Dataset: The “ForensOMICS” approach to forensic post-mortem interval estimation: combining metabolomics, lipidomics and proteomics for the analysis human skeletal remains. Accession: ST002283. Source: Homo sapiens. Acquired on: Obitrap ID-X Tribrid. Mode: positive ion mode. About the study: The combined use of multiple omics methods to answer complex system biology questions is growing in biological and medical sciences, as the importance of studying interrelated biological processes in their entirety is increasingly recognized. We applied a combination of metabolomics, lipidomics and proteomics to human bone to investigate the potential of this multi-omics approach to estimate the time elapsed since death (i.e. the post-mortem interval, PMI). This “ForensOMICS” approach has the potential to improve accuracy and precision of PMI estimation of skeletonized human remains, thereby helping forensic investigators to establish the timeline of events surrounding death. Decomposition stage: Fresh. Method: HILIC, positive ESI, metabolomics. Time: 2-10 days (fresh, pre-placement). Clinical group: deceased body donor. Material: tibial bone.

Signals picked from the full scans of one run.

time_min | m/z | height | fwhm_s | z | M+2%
7.68 | 173.4613 | 2.1e5 | 5 | - | -
7.68 | 125.9857 | 7.1e4 | 36 | - | -
7.68 | 524.7069 | 5.6e4 | 7 | - | -
7.68 | 284.1703 | 5.0e4 | 5 | - | -
7.69 | 406.1688 | 2.0e5 | 5 | - | -
7.69 | 185.1277 | 1.8e5 | 6 | 1 | -
7.69 | 256.1757 | 1.8e5 | 4 | - | -
7.69 | 335.1314 | 1.8e5 | 5 | - | -
7.69 | 358.2075 | 1.7e5 | 5 | 1 | -
7.69 | 429.2444 | 1.3e5 | 5 | - | -
7.69 | 386.2383 | 4.2e4 | 6 | - | -
7.72 | 371.2031 | 1.8e5 | 5 | 1 | -
7.72 | 367.1607 | 8.9e4 | 5 | - | -
7.72 | 442.2399 | 5.1e4 | 5 | - | -
7.72 | 572.2306 | 2.9e5 | 4 | 1 | -
7.72 | 595.3066 | 1.9e5 | 4 | 1 | -
7.72 | 603.1603 | 7.2e4 | 4 | - | -
7.72 | 885.5472 | 5.6e4 | 3 | - | -
7.72 | 739.5340 | 5.4e4 | 9 | - | -
7.72 | 296.1230 | 4.8e4 | 5 | - | -
7.72 | 407.1720 | 4.6e4 | 5 | - | -
7.72 | 536.4015 | 4.4e4 | 6 | - | -
7.72 | 583.4081 | 4.2e4 | 14 | - | -
7.72 | 844.0807 | 4.2e4 | 3 | - | -
7.72 | 622.4384 | 4.0e4 | 3 | - | -
7.73 | 594.2128 | 5.6e4 | 5 | - | -
7.74 | 306.8910 | 1.0e5 | 13 | - | -
7.74 | 210.1228 | 5.2e4 | 4 | - | -
7.74 | 161.9689 | 5.0e4 | 12 | - | -
7.75 | 297.1908 | 1.1e5 | 5 | - | -
7.76 | 308.8865 | 4.6e4 | 20 | - | -
7.81 | 131.1173 | 8.4e4 | 4 | - | -
7.81 | 430.2640 | 4.3e4 | 8 | - | -
7.82 | 126.0544 | 3.0e5 | 7 | - | -
7.82 | 173.4594 | 1.7e5 | 4 | - | -
7.82 | 141.9580 | 1.3e5 | 2 | - | -
7.82 | 182.9843 | 5.3e4 | 5 | - | -
7.82 | 480.7852 | 4.3e4 | 3 | - | -
7.84 | 220.1283 | 6.7e4 | 4 | - | -
7.85 | 288.1908 | 5.8e4 | 5 | - | -
